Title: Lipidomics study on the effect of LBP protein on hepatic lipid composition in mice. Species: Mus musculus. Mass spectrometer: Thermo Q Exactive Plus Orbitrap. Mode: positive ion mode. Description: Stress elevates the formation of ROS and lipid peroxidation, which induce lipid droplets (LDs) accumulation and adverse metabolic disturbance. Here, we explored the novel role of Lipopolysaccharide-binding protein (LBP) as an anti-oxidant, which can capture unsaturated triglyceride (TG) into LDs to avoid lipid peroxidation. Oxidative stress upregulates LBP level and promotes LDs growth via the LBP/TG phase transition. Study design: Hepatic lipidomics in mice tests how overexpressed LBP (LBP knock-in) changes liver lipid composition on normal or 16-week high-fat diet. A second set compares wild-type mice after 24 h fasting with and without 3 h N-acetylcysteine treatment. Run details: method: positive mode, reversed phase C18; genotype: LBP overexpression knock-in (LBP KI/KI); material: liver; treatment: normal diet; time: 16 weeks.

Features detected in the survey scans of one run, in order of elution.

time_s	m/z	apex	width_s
93	532.387	2.3e5	12
93	540.309	2.1e5	12
93	363.291	2.0e5	14
93	623.323	1.7e5	11
93	509.290	1.5e5	11
93	576.413	1.1e5	8
93	368.316	1.0e5	26
93	482.407	9.9e4	49
93	383.364	8.4e4	11
93	476.279	8.2e4	12
94	468.311	8.2e5	11
94	506.267	2.5e5	11
94	280.164	1.7e5	20
94	652.295	1.1e5	11
94	600.523	9.5e4	59
94	465.263	7.7e4	11
95	278.249	2.5e5	15
95	564.250	1.7e5	8
95	490.293	1.5e5	11
95	658.313	1.3e5	11
95	570.260	1.3e5	11
97	301.142	2.1e5	11
97	385.275	1.5e5	10
97	634.313	1.5e5	11
97	489.364	1.3e5	10
97	628.295	1.1e5	7
97	317.116	9.9e4	10
97	548.299	8.3e4	10
98	532.282	1.7e6	12
98	548.277	4.5e5	11
98	444.334	3.9e5	11
98	405.263	1.8e5	11
98	472.365	1.8e5	12
98	421.237	1.4e5	8
98	205.087	1.3e5	15
98	626.286	1.2e5	8
98	314.279	1.2e5	35
98	1109.660	1.1e5	8
98	554.290	9.9e4	11
98	449.289	9.0e4	5
98	663.458	8.4e4	31
98	383.281	8.3e4	18
98	392.316	7.7e4	16
99	516.309	1.5e6	12
99	448.344	2.5e5	12
99	1085.657	1.5e5	7
99	301.542	1.3e5	11
99	428.339	1.2e5	11
99	491.383	1.2e5	10
99	611.260	1.1e5	9
99	370.333	1.1e5	22
99	528.428	8.6e4	23
99	346.260	7.8e4	49
99	579.391	7.8e4	11
99	578.279	7.7e4	10
99	247.170	7.6e4	35
101	316.322	8.4e5	15
101	400.307	3.8e5	10
101	610.313	2.9e5	14
101	604.295	2.5e5	13
101	356.280	2.0e5	8
101	1061.660	1.7e5	8
101	474.261	1.3e5	11
101	341.234	1.2e5	58
101	233.191	1.1e5	35
101	361.236	9.4e4	8
101	225.113	8.4e4	52
101	228.106	8.2e4	34
101	500.397	7.5e4	48
102	555.295	1.2e6	12
102	595.289	3.8e5	12
102	546.259	2.0e5	12
102	272.296	8.5e4	15
102	310.211	8.2e4	50
102	562.233	7.5e4	8
103	573.306	1.2e6	12
103	452.279	1.0e6	11
103	524.277	7.1e5	12
103	540.249	1.9e5	11
103	394.331	1.1e5	8
103	617.271	1.1e5	11
103	608.313	9.9e4	5
103	282.252	9.1e4	33
105	339.291	3.1e5	16
105	571.362	2.2e5	15
105	528.312	2.1e5	15
105	424.344	1.9e5	11
105	520.283	1.6e5	7
105	399.396	1.2e5	9
105	507.271	1.1e5	23
106	280.265	1.6e6	11
106	478.295	1.5e6	12
106	298.275	1.5e6	11
106	336.231	1.2e6	9
106	343.333	9.1e5	9
106	482.326	8.5e5	11
106	599.322	3.2e5	12
106	342.312	3.2e5	11
106	498.285	3.1e5	18
106	581.311	3.0e5	12
106	485.290	2.8e5	11
106	467.279	1.7e5	10
106	530.290	1.3e5	8
106	385.381	1.2e5	9
106	511.306	9.2e4	11
106	324.291	7.9e4	19
106	442.355	7.3e4	8
108	263.238	3.9e5	19
108	584.315	3.7e5	11
108	339.302	1.8e5	9
108	357.323	1.2e5	10
108	267.160	8.3e4	49
108	316.249	7.3e4	14
109	356.329	9.8e4	8
112	332.949	8.0e4	34
114	508.342	4.0e5	16
114	318.317	1.5e5	10
114	530.325	7.6e4	15
116	300.291	1.8e5	14
117	374.365	1.8e5	10
117	323.933	7.7e4	26
118	260.238	2.7e5	10
118	375.323	7.6e4	10
120	330.338	5.5e5	9
120	356.290	8.4e4	20
120	352.247	7.4e4	15
121	400.343	1.8e5	12
121	293.296	1.6e5	11
121	274.166	1.0e5	57
121	279.197	9.7e4	50
121	556.444	8.5e4	25
123	716.270	3.4e5	12
123	478.330	2.8e5	10
123	654.300	2.4e5	15
123	595.260	2.1e5	11
123	634.294	1.7e5	12
123	229.108	9.7e4	12
123	276.109	9.1e4	8
124	580.295	1.2e6	12
124	515.316	5.6e5	8
124	555.391	3.7e5	12
124	648.284	3.0e5	12
124	1029.633	2.7e5	10
124	526.307	2.3e5	9
124	618.250	2.3e5	9
124	479.335	1.8e5	9
124	659.253	1.8e5	14
124	576.283	1.7e5	11
124	610.376	1.5e5	7
124	540.307	1.3e5	15
124	572.374	1.3e5	14
124	302.234	1.1e5	324
124	604.261	1.1e5	11
124	202.108	9.9e4	18
124	400.380	9.9e4	5
124	285.134	7.4e4	16
125	991.676	1.6e6	7
125	356.354	3.5e5	15
125	765.990	2.6e5	7
125	616.292	2.6e5	11
125	599.442	2.5e5	12
125	426.359	1.9e5	11
125	1017.692	1.9e5	9
125	512.418	1.8e5	10
125	580.363	1.8e5	27
125	1081.646	1.7e5	5
125	540.379	1.6e5	8
125	663.247	1.5e5	12
125	537.169	1.5e5	19
125	211.134	1.5e5	19
125	758.225	1.3e5	26
125	239.129	1.3e5	12
125	383.319	1.3e5	12
125	632.258	1.2e5	11
125	554.395	1.2e5	11
125	664.252	1.2e5	11
125	358.260	1.1e5	12
125	538.312	1.1e5	15
125	223.134	9.7e4	139
126	586.312	1.2e6	12
126	594.380	3.2e5	15
126	602.280	2.9e5	11
126	596.267	2.7e5	11
126	638.274	2.3e5	12
126	609.312	1.7e5	7
126	327.218	1.6e5	29
126	300.218	1.2e5	16
126	301.166	9.4e4	10
126	273.134	8.3e4	48
128	1039.676	6.5e5	11
128	301.547	2.4e5	9
128	612.328	2.3e5	15
128	537.301	2.3e5	12
128	971.611	2.0e5	7
128	496.409	1.9e5	11
128	556.394	1.8e5	11
128	564.318	1.3e5	10
128	228.233	1.2e5	23
128	432.282	8.5e4	23
129	560.314	1.1e6	16
129	949.629	2.8e5	6
129	468.392	1.5e5	16
129	492.251	1.2e5	10
129	549.377	1.1e5	18
131	476.277	1.4e6	12
131	498.259	4.6e5	11
131	436.284	2.5e5	11
131	876.805	2.0e5	5
131	433.381	1.6e5	9
131	316.310	1.3e5	11
131	620.396	1.0e5	11
131	223.989	1.0e5	29
131	555.415	1.0e5	7
131	907.583	1.0e5	5
132	242.285	5.9e5	9
132	326.307	1.3e5	14
132	606.310	1.2e5	16
132	348.289	9.1e4	11
133	473.373	2.2e5	11
133	538.248	2.2e5	9
133	546.344	1.8e5	10
133	336.327	1.3e5	12
133	566.247	1.1e5	11
133	318.302	8.5e4	22
135	376.320	3.1e5	9
135	548.374	3.0e5	21
135	565.316	1.3e5	10
135	570.356	1.0e5	13
135	540.368	8.0e4	8
135	390.278	7.9e4	8
136	341.306	7.7e5	19
136	352.322	4.4e5	15
136	374.304	3.6e5	15
136	646.395	2.8e5	12
136	639.287	2.5e5	12
136	254.249	1.4e5	20
136	600.354	1.1e5	12
136	564.264	7.6e4	15
136	397.381	7.5e4	12
137	623.320	1.4e6	12
137	502.293	5.5e5	12
137	524.275	2.1e5	11
137	707.273	2.1e5	11
137	618.365	1.6e5	12
139	645.302	4.9e5	12
139	713.290	1.1e5	11
139	684.258	7.6e4	32
139	661.277	7.4e4	8
140	586.246	1.0e5	12
141	666.437	2.2e5	11
143	526.317	8.1e5	18
144	482.363	3.7e5	11
144	532.340	1.3e5	17
146	510.358	1.3e6	12
146	548.298	1.2e5	18
147	636.427	8.0e4	12
148	438.300	1.2e5	11
148	302.247	7.4e4	17
153	280.265	1.4e6	21
153	508.379	1.8e5	12
153	364.218	1.2e5	18
155	468.311	2.9e5	12
155	534.454	7.5e4	10
157	449.374	1.5e5	11
158	650.443	7.6e5	17
158	409.381	2.2e5	11
160	421.381	9.5e4	10
160	461.373	8.1e4	12
165	358.370	3.8e5	14
165	300.291	8.9e4	19
166	330.968	7.9e4	58
168	435.397	1.0e6	12
168	491.363	1.8e5	11
168	498.466	1.8e5	12
168	676.459	7.5e4	21
169	475.389	9.0e5	12
169	512.456	1.8e5	10
169	497.445	1.3e5	11
169	554.529	1.1e5	11
169	511.461	8.9e4	8
169	540.513	8.6e4	11
173	321.328	2.9e5	12
173	744.302	1.1e5	12
173	644.324	1.0e5	10
173	608.395	1.0e5	19
175	562.330	5.4e5	10
175	608.327	3.9e5	12
175	614.345	3.8e5	12
175	411.396	2.3e5	11
175	676.315	1.4e5	11
175	682.332	1.2e5	12
175	630.309	1.1e5	14
175	255.212	9.4e4	9
175	398.376	9.3e4	11
175	666.306	7.7e4	11
175	624.299	7.5e4	11
176	269.227	7.2e5	11
176	286.230	2.1e5	11
177	376.320	7.0e5	11
177	622.412	1.3e5	19
179	354.338	8.7e5	12
179	336.327	3.7e5	12
179	399.396	3.2e5	11
180	550.389	5.9e5	12
180	554.178	2.1e5	12
180	260.238	2.1e5	10
180	371.103	1.1e5	12
180	413.387	7.8e4	10
182	256.265	1.4e6	12
186	504.308	1.5e6	12
186	566.279	2.2e5	11
186	876.804	1.3e5	11
186	464.316	1.1e5	12
186	656.249	1.1e5	14
186	874.788	1.0e5	11
187	526.291	6.2e5	12
187	588.261	2.4e5	12
187	594.279	1.6e5	12
187	296.972	1.2e5	210
188	270.317	1.0e6	11
188	366.233	3.7e5	18
188	407.260	1.9e5	14
188	247.243	8.3e4	16
190	563.554	9.8e5	10
190	265.254	3.0e5	16
190	441.255	1.3e5	14
190	382.206	8.1e4	16
191	623.456	7.6e4	10
193	304.262	2.9e5	11
193	508.342	1.9e5	12
199	408.310	2.1e5	11
201	284.296	9.8e5	11
201	228.197	2.8e5	12
201	431.386	2.6e5	11
201	255.945	1.1e5	208
202	316.003	1.1e5	191
205	298.312	2.5e5	12
209	510.395	1.2e5	11
210	538.390	4.7e5	12
219	431.386	1.7e5	11
219	408.310	1.1e5	11
219	250.179	9.8e4	12
219	244.192	9.3e4	19
224	468.348	8.7e4	10
225	298.312	4.3e5	10
227	678.475	2.0e5	17
230	342.964	7.7e4	193
231	531.452	1.4e5	11
232	491.460	2.0e5	11
237	366.867	8.1e4	280
256	552.405	8.4e5	12
256	439.428	2.5e5	11
256	461.410	7.9e4	11
259	747.538	7.6e4	11
261	628.199	3.2e5	12
261	725.525	8.7e4	14
264	418.882	1.6e5	267
267	284.296	5.6e5	14
267	703.512	8.2e4	15
270	681.498	1.2e5	12
272	510.358	1.5e5	12
272	282.906	1.1e5	203
272	339.905	8.8e4	330
274	350.894	2.2e5	241
275	310.312	1.1e6	8
275	659.486	1.3e5	12
275	332.294	8.5e4	7
275	236.169	7.4e4	30
276	546.439	9.4e4	19
278	220.936	3.0e5	338
278	637.472	1.2e5	11
280	323.933	1.7e5	210
283	615.459	1.3e5	11
285	267.919	7.5e4	260
287	593.445	9.4e4	11
289	558.440	4.9e5	11
291	312.944	7.8e4	177
291	571.432	7.4e4	12
294	391.286	7.6e5	253
294	413.268	6.1e5	11
294	436.344	2.3e5	10
294	478.391	1.1e5	8
294	429.242	9.3e4	12
294	528.428	7.5e4	42
298	312.327	1.0e6	11
304	326.343	2.5e5	12
306	372.295	1.1e5	16
310	407.387	2.8e5	8
314	925.525	1.2e5	18
317	876.806	2.2e5	7
317	874.790	1.4e5	7
317	881.761	1.3e5	8
317	879.745	1.0e5	6
317	755.564	8.2e4	8
323	860.671	9.6e4	10
327	816.644	9.8e4	11
327	574.440	9.5e4	8
327	473.320	9.4e4	7
327	560.423	7.8e4	14
328	326.343	7.3e5	8
